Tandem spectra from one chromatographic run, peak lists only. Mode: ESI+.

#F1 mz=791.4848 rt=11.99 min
mass=106.9542;height=12
mass=115.9617;height=10
mass=129.9865;height=26
mass=198.9732;height=100
mass=203.0344;height=11
mass=216.9807;height=15
mass=239.0945;height=12
mass=292.9631;height=11
mass=311.2762;height=11
mass=327.0146;height=13
mass=327.2224;height=10
mass=328.2308;height=12
mass=342.8764;height=9
mass=422.2311;height=11
mass=424.9435;height=10
mass=429.0516;height=10
mass=432.7764;height=12
mass=463.7717;height=11
mass=475.0609;height=16
mass=487.2383;height=14
mass=518.3123;height=13
mass=525.9847;height=11
mass=575.4755;height=11
mass=586.2637;height=12
mass=654.9617;height=10
mass=718.4550;height=9
mass=723.0415;height=10
mass=791.4780;height=53

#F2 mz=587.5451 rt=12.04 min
mass=106.9666;height=18
mass=130.9911;height=17
mass=132.9867;height=12
mass=186.9611;height=13
mass=217.1101;height=14
mass=218.9193;height=12
mass=226.9477;height=16
mass=251.1233;height=14
mass=252.9699;height=13
mass=255.0567;height=10
mass=261.0389;height=13
mass=261.1104;height=12
mass=262.9798;height=10
mass=334.9875;height=9
mass=369.1756;height=17
mass=381.1792;height=15
mass=383.0079;height=11
mass=390.9996;height=11
mass=402.1591;height=10
mass=413.1310;height=17
mass=443.9814;height=15
mass=455.1874;height=11
mass=477.2873;height=12
mass=479.3343;height=9
mass=519.2551;height=6
mass=529.1425;height=7
mass=587.5462;height=100

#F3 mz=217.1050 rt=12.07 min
mass=107.0616;height=10
mass=124.0989;height=11
mass=148.1095;height=9
mass=151.1510;height=11
mass=160.0890;height=14
mass=162.0430;height=9
mass=162.0838;height=12
mass=171.0962;height=18
mass=217.1059;height=100

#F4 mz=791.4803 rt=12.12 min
mass=174.9577;height=9
mass=176.9598;height=9
mass=196.2362;height=8
mass=198.9772;height=46
mass=208.8932;height=7
mass=216.9862;height=13
mass=225.0441;height=8
mass=226.9528;height=16
mass=230.0341;height=8
mass=237.1116;height=7
mass=242.9384;height=12
mass=300.1250;height=8
mass=327.2175;height=7
mass=339.0385;height=8
mass=453.8402;height=7
mass=466.1818;height=10
mass=467.9852;height=8
mass=471.9887;height=10
mass=474.1198;height=10
mass=509.2309;height=12
mass=537.2408;height=8
mass=567.3333;height=12
mass=594.9550;height=8
mass=703.9913;height=7
mass=717.4410;height=10
mass=728.0702;height=8
mass=748.0622;height=9
mass=791.4756;height=100

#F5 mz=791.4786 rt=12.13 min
mass=198.9732;height=65
mass=201.0864;height=3
mass=216.9841;height=7
mass=217.1000;height=6
mass=255.0130;height=3
mass=261.1333;height=3
mass=263.8678;height=4
mass=317.1848;height=3
mass=340.1463;height=3
mass=352.7893;height=4
mass=386.2480;height=3
mass=401.2771;height=4
mass=413.2061;height=3
mass=445.0996;height=3
mass=487.2355;height=4
mass=496.2773;height=3
mass=509.2350;height=4
mass=509.2849;height=3
mass=509.6836;height=3
mass=514.0290;height=3
mass=527.9068;height=3
mass=538.1865;height=3
mass=563.8242;height=4
mass=676.9533;height=3
mass=721.3450;height=4
mass=725.3105;height=4
mass=773.4365;height=4
mass=791.4805;height=100

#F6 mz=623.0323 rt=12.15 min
mass=120.0018;height=9
mass=216.9292;height=8
mass=243.9297;height=7
mass=249.0744;height=9
mass=266.9260;height=7
mass=283.8291;height=7
mass=287.9667;height=12
mass=289.9500;height=13
mass=311.1444;height=10
mass=333.1291;height=8
mass=351.9554;height=15
mass=352.9699;height=19
mass=375.1203;height=8
mass=393.9626;height=23
mass=403.1506;height=12
mass=411.9779;height=12
mass=415.9655;height=25
mass=453.2123;height=9
mass=455.9869;height=39
mass=457.9832;height=11
mass=477.9903;height=27
mass=539.9485;height=13
mass=540.0067;height=92
mass=557.9151;height=10
mass=558.0110;height=25
mass=620.4078;height=13
mass=621.4122;height=12
mass=623.0302;height=100

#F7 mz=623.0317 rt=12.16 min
mass=174.0494;height=5
mass=206.9678;height=5
mass=246.9623;height=5
mass=248.9185;height=6
mass=274.9386;height=6
mass=284.8154;height=6
mass=288.9388;height=5
mass=289.9503;height=7
mass=292.9193;height=5
mass=301.9648;height=5
mass=329.9609;height=19
mass=331.9518;height=9
mass=351.9497;height=7
mass=393.9720;height=17
mass=397.7748;height=5
mass=413.9784;height=16
mass=414.9816;height=5
mass=415.9771;height=9
mass=455.9924;height=18
mass=457.0031;height=6
mass=475.9971;height=13
mass=477.9866;height=32
mass=478.9850;height=12
mass=479.9106;height=6
mass=540.0042;height=71
mass=558.0181;height=19
mass=621.4016;height=8
mass=623.0340;height=100

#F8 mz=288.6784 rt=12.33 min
mass=110.0713;height=100
mass=116.0713;height=32
mass=155.0945;height=9
mass=166.0602;height=11
mass=167.0499;height=12
mass=178.1335;height=56
mass=184.8879;height=5
mass=206.1266;height=11
mass=216.0034;height=10
mass=222.1594;height=9
mass=223.1539;height=63
mass=224.1597;height=28
mass=237.8989;height=6
mass=239.8905;height=12
mass=246.2283;height=8
mass=251.1516;height=71
mass=252.1513;height=48
mass=270.1678;height=9

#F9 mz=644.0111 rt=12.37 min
mass=153.9337;height=12
mass=226.9457;height=14
mass=230.1131;height=12
mass=240.9845;height=7
mass=242.8437;height=11
mass=353.0185;height=11
mass=370.7758;height=6
mass=384.6859;height=10
mass=392.6869;height=9
mass=392.7593;height=7
mass=414.9948;height=8
mass=423.7317;height=7
mass=427.7686;height=11
mass=429.7556;height=7
mass=469.4556;height=5
mass=476.9510;height=8
mass=494.9655;height=13
mass=520.1074;height=12
mass=538.9634;height=6
mass=541.7485;height=9
mass=543.8998;height=5
mass=549.0131;height=9
mass=582.0241;height=5
mass=633.5378;height=7
mass=644.0146;height=100

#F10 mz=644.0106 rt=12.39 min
mass=185.8693;height=13
mass=188.9581;height=11
mass=248.9103;height=15
mass=252.1416;height=14
mass=254.9410;height=7
mass=269.9107;height=8
mass=281.8600;height=11
mass=281.9438;height=12
mass=318.8517;height=9
mass=322.8286;height=9
mass=323.7924;height=9
mass=382.9971;height=15
mass=386.7127;height=18
mass=416.7585;height=14
mass=417.0518;height=8
mass=433.8691;height=15
mass=472.7298;height=16
mass=474.3146;height=12
mass=478.9536;height=12
mass=493.9954;height=10
mass=514.7229;height=11
mass=529.7455;height=16
mass=545.6522;height=12
mass=559.8627;height=7
mass=569.9655;height=11
mass=622.0193;height=7
mass=625.5932;height=13
mass=644.0096;height=100

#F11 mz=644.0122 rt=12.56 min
mass=155.0896;height=15
mass=193.1397;height=10
mass=202.8991;height=13
mass=214.9174;height=19
mass=230.8970;height=11
mass=238.1479;height=10
mass=246.8644;height=18
mass=246.9064;height=12
mass=248.8921;height=11
mass=250.9376;height=13
mass=256.8974;height=14
mass=264.8798;height=16
mass=266.9140;height=19
mass=282.8780;height=17
mass=300.9137;height=13
mass=320.7916;height=11
mass=330.8207;height=12
mass=344.7897;height=11
mass=357.8266;height=10
mass=380.9036;height=13
mass=397.1585;height=14
mass=417.7227;height=15
mass=423.7513;height=10
mass=486.2279;height=11
mass=533.7739;height=11
mass=537.6975;height=13
mass=559.1564;height=11
mass=644.0071;height=100

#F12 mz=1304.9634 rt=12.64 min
mass=160.9638;height=5
mass=205.1466;height=6
mass=230.8926;height=9
mass=236.9082;height=6
mass=259.8933;height=7
mass=271.9028;height=5
mass=330.0770;height=6
mass=334.8112;height=5
mass=360.8531;height=6
mass=504.9305;height=7
mass=622.0148;height=6
mass=683.9637;height=10
mass=684.9857;height=6
mass=685.9357;height=6
mass=685.9664;height=5
mass=701.9604;height=100
mass=702.9554;height=11
mass=703.9615;height=53
mass=704.9700;height=12
mass=711.9598;height=38
mass=713.9292;height=11
mass=714.9566;height=5
mass=721.9794;height=10
mass=739.9521;height=6
mass=885.8892;height=7
mass=892.1035;height=7
mass=1264.3104;height=7
mass=1304.9683;height=39

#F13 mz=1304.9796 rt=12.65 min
mass=218.8592;height=7
mass=230.8872;height=9
mass=246.9134;height=7
mass=266.9172;height=6
mass=314.9182;height=8
mass=323.9138;height=7
mass=396.9494;height=7
mass=476.9187;height=6
mass=584.0963;height=9
mass=622.0161;height=19
mass=624.0466;height=9
mass=683.9508;height=23
mass=684.0038;height=10
mass=684.9244;height=10
mass=685.8052;height=8
mass=701.9594;height=100
mass=702.9826;height=13
mass=703.9661;height=55
mass=705.9825;height=20
mass=711.9293;height=20
mass=711.9827;height=11
mass=713.9586;height=17
mass=714.0103;height=10
mass=757.6010;height=9
mass=772.9616;height=7
mass=857.8615;height=10
mass=915.5452;height=6
mass=1304.9635;height=39

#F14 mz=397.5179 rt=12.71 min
mass=113.9623;height=36
mass=115.9592;height=100
mass=116.9685;height=15
mass=131.9739;height=13
mass=132.9774;height=11
mass=133.9665;height=42
mass=151.9770;height=21
mass=156.8847;height=12
mass=156.9902;height=13
mass=177.9770;height=12
mass=184.9223;height=12
mass=204.9444;height=14
mass=234.9575;height=12
mass=251.9508;height=12
mass=272.9815;height=11
mass=277.9673;height=14
mass=282.7751;height=14
mass=287.9613;height=14
mass=294.9763;height=21
mass=295.7961;height=14
mass=295.9735;height=17
mass=308.9749;height=30
mass=325.9815;height=16
mass=328.9790;height=18
mass=349.0009;height=16
mass=357.9977;height=13
mass=393.9698;height=19
mass=395.9586;height=12

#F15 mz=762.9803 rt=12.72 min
mass=156.0993;height=15
mass=211.1481;height=19
mass=229.9563;height=17
mass=262.8544;height=17
mass=280.8951;height=12
mass=287.9327;height=18
mass=427.8105;height=14
mass=469.6911;height=14
mass=497.9727;height=12
mass=541.1772;height=12
mass=549.6846;height=17
mass=564.7579;height=17
mass=584.1829;height=14
mass=601.1340;height=13
mass=602.0275;height=83
mass=622.0289;height=19
mass=636.8920;height=15
mass=657.7428;height=13
mass=677.9634;height=100
mass=678.9598;height=14
mass=693.9467;height=13
mass=695.9682;height=72
mass=706.0046;height=27
mass=719.9409;height=15
mass=721.9500;height=36
mass=722.9644;height=29
mass=723.9490;height=19
mass=739.8839;height=14

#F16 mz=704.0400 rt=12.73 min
mass=116.0020;height=11
mass=178.8708;height=13
mass=274.7813;height=8
mass=282.9311;height=8
mass=362.7590;height=8
mass=382.2513;height=15
mass=392.7925;height=9
mass=399.2076;height=8
mass=445.7981;height=9
mass=446.7684;height=14
mass=492.0386;height=9
mass=516.7368;height=11
mass=517.3825;height=10
mass=546.7211;height=8
mass=556.6477;height=12
mass=569.4172;height=10
mass=573.6161;height=7
mass=584.7606;height=7
mass=591.7081;height=8
mass=602.0362;height=21
mass=614.0073;height=7
mass=622.0261;height=22
mass=641.9796;height=7
mass=643.9491;height=8
mass=644.0093;height=100
mass=644.9999;height=26
mass=678.6273;height=7
mass=691.3108;height=7

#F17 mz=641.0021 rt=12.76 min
mass=201.9649;height=34
mass=210.9675;height=34
mass=299.9957;height=33
mass=316.7892;height=21
mass=350.7260;height=26
mass=366.7257;height=36
mass=386.9292;height=24
mass=410.9730;height=26
mass=414.9615;height=36
mass=438.7578;height=26
mass=465.4489;height=17
mass=468.8102;height=24
mass=476.5669;height=32
mass=489.5598;height=34
mass=495.6926;height=17
mass=529.3798;height=30
mass=532.6957;height=20
mass=536.9677;height=32
mass=542.7020;height=25
mass=545.2285;height=28
mass=552.7780;height=35
mass=560.8231;height=18
mass=574.5615;height=24
mass=583.1830;height=26
mass=602.0244;height=100
mass=604.8134;height=21
mass=622.0145;height=30
mass=622.2140;height=33

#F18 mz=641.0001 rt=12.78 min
mass=290.9214;height=47
mass=320.9602;height=26
mass=383.8217;height=30
mass=394.0935;height=41
mass=425.6909;height=32
mass=456.3728;height=45
mass=468.7548;height=59
mass=489.8933;height=32
mass=495.2643;height=57
mass=496.7823;height=27
mass=523.3374;height=41
mass=523.6509;height=38
mass=531.6524;height=27
mass=541.6356;height=35
mass=543.8367;height=20
mass=544.0076;height=15
mass=558.8323;height=54
mass=582.0135;height=24
mass=582.7308;height=31
mass=583.7592;height=33
mass=591.6915;height=27
mass=592.7749;height=28
mass=602.0054;height=69
mass=603.0126;height=22
mass=622.0135;height=25
mass=635.4750;height=35
mass=641.0082;height=100

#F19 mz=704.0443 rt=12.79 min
mass=184.1509;height=13
mass=305.9473;height=10
mass=332.8293;height=7
mass=334.8345;height=10
mass=340.2123;height=10
mass=351.8070;height=12
mass=365.8133;height=6
mass=384.8160;height=10
mass=408.2723;height=10
mass=468.6750;height=10
mass=478.9253;height=8
mass=526.7825;height=10
mass=540.0268;height=10
mass=583.2431;height=11
mass=612.5861;height=6
mass=620.7858;height=8
mass=643.8828;height=9
mass=643.9329;height=6
mass=644.0096;height=100
mass=645.0233;height=34
mass=650.3231;height=5
mass=655.4657;height=10
mass=685.9968;height=11
mass=695.7252;height=15
mass=696.9689;height=7

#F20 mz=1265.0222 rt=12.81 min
mass=140.0632;height=9
mass=390.7978;height=8
mass=421.2262;height=7
mass=422.7223;height=4
mass=535.7087;height=7
mass=599.7230;height=7
mass=622.0302;height=17
mass=632.8818;height=8
mass=643.9323;height=6
mass=644.0064;height=100
mass=644.0839;height=8
mass=644.9487;height=7
mass=645.0096;height=23
mass=646.0218;height=8
mass=649.1550;height=3
mass=694.0036;height=6
mass=705.9623;height=5
mass=706.0070;height=9
mass=730.4918;height=4
mass=828.5115;height=6
mass=855.7129;height=7
mass=878.1221;height=8
mass=1013.2534;height=6
mass=1052.0050;height=6
mass=1085.6539;height=4
mass=1113.4172;height=6
mass=1151.5782;height=3
mass=1160.9047;height=6

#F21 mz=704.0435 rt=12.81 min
mass=133.9516;height=8
mass=209.0494;height=10
mass=266.9326;height=7
mass=340.3567;height=11
mass=371.8926;height=6
mass=486.6791;height=15
mass=487.1607;height=9
mass=490.0591;height=8
mass=503.8318;height=6
mass=514.8381;height=7
mass=517.7416;height=8
mass=557.9554;height=7
mass=562.7108;height=8
mass=586.8076;height=8
mass=589.6669;height=8
mass=602.0283;height=8
mass=603.1319;height=10
mass=609.3984;height=10
mass=621.9797;height=10
mass=622.0327;height=29
mass=623.0454;height=7
mass=641.0073;height=11
mass=644.0087;height=100
mass=644.4148;height=11
mass=644.8705;height=9
mass=645.0232;height=7
mass=684.0825;height=6
mass=684.6042;height=6

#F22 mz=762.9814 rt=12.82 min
mass=163.9915;height=12
mass=437.9080;height=9
mass=451.2022;height=15
mass=458.7100;height=14
mass=540.0157;height=12
mass=555.8241;height=15
mass=567.7697;height=12
mass=575.8499;height=10
mass=595.2410;height=10
mass=602.0180;height=40
mass=609.9641;height=9
mass=622.0270;height=8
mass=635.9645;height=14
mass=655.9454;height=17
mass=675.9247;height=11
mass=677.9647;height=100
mass=678.0233;height=15
mass=678.9018;height=9
mass=678.9522;height=19
mass=680.0151;height=11
mass=695.9907;height=15
mass=709.4974;height=11
mass=719.9694;height=9
mass=721.9611;height=41
mass=722.9525;height=19
mass=723.9505;height=10
mass=739.9705;height=55
mass=740.9749;height=12

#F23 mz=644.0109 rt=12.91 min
mass=213.9283;height=9
mass=250.1133;height=8
mass=261.8660;height=9
mass=281.9064;height=8
mass=289.9461;height=7
mass=323.0122;height=15
mass=347.8459;height=8
mass=351.9557;height=9
mass=356.7846;height=9
mass=363.1738;height=9
mass=379.7708;height=7
mass=391.7622;height=7
mass=393.9613;height=10
mass=406.8408;height=6
mass=413.9553;height=7
mass=416.8380;height=8
mass=420.4222;height=9
mass=427.7061;height=8
mass=446.8020;height=7
mass=455.9954;height=10
mass=543.0052;height=10
mass=559.8209;height=11
mass=582.0302;height=8
mass=597.9625;height=13
mass=602.0104;height=21
mass=620.3214;height=7
mass=622.0307;height=7
mass=644.0166;height=100

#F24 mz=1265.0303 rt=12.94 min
mass=140.0651;height=10
mass=418.7591;height=4
mass=622.0422;height=18
mass=644.0071;height=100
mass=645.0092;height=13
mass=827.5959;height=10
mass=835.8820;height=11
mass=867.2574;height=14
mass=890.4666;height=6
mass=1033.2874;height=7
mass=1041.4612;height=5
mass=1076.8082;height=3
mass=1077.7322;height=4
mass=1121.7162;height=7
mass=1126.4769;height=6
mass=1151.7057;height=3
mass=1169.8358;height=5

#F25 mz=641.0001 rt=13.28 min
mass=292.8805;height=22
mass=296.9561;height=18
mass=319.9926;height=41
mass=349.6546;height=24
mass=375.7561;height=34
mass=412.9209;height=30
mass=445.7497;height=32
mass=475.1790;height=13
mass=488.6878;height=39
mass=489.6909;height=20
mass=582.0137;height=37
mass=595.9726;height=25
mass=602.0109;height=100
mass=603.0378;height=33
mass=638.0002;height=31

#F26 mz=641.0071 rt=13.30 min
mass=317.8451;height=31
mass=430.8003;height=56
mass=430.8996;height=25
mass=433.7336;height=35
mass=443.7587;height=52
mass=446.8989;height=75
mass=448.0182;height=47
mass=512.7207;height=23
mass=541.9358;height=35
mass=542.7341;height=30
mass=548.9003;height=23
mass=550.6934;height=31
mass=602.0187;height=100
mass=602.0690;height=28
mass=603.0175;height=68
mass=619.9376;height=94
mass=622.0140;height=47
mass=628.1374;height=44

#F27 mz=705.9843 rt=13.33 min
mass=412.6986;height=11
mass=435.9759;height=11
mass=474.7809;height=11
mass=514.6523;height=10
mass=519.8631;height=7
mass=601.9425;height=14
mass=602.0214;height=28
mass=603.0065;height=14
mass=603.0423;height=11
mass=622.0251;height=7
mass=644.0109;height=100
mass=645.0130;height=27
mass=685.9899;height=8

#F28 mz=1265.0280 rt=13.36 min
mass=546.6459;height=11
mass=569.6931;height=7
mass=600.7194;height=12
mass=622.0311;height=14
mass=643.6494;height=7
mass=643.9233;height=5
mass=644.0125;height=100
mass=645.0107;height=26
mass=645.0738;height=8
mass=645.7161;height=5
mass=648.2684;height=10
mass=706.0106;height=6
mass=749.6013;height=11
mass=959.8276;height=8
mass=992.6486;height=6
mass=1071.8633;height=9
mass=1172.1925;height=11

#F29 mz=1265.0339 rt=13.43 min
mass=452.1440;height=10
mass=556.6562;height=13
mass=622.0434;height=14
mass=644.0141;height=100
mass=645.0063;height=22
mass=691.9056;height=9
mass=713.9704;height=8
mass=717.8079;height=5
mass=802.6039;height=9
mass=1027.3367;height=6
mass=1044.4504;height=8
mass=1082.5458;height=6
mass=1108.7072;height=10
mass=1172.5122;height=14
mass=1222.9969;height=9

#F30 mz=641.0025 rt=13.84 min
mass=300.9867;height=25
mass=304.9319;height=27
mass=367.9928;height=35
mass=374.9952;height=17
mass=423.8315;height=25
mass=435.9837;height=21
mass=441.0504;height=30
mass=455.9980;height=20
mass=456.8410;height=17
mass=478.8042;height=26
mass=486.7347;height=15
mass=495.7707;height=35
mass=502.0135;height=19
mass=519.8996;height=20
mass=540.0010;height=28
mass=559.9677;height=18
mass=602.0223;height=100
mass=603.0298;height=15
mass=634.9692;height=12
mass=640.9991;height=59

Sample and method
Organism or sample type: Vibrio mediterranei and Vibrio coralliilyticus
Mass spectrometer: maXis
This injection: method: C18 reversed phase, ESI positive, maXis Q-TOF; treatment: coculture; setting: 20 °C; material: bacterial culture
Dataset: Metabolomes from O. patagonica - V. mediterranei - V. coralliilyticus co-cultures
Repository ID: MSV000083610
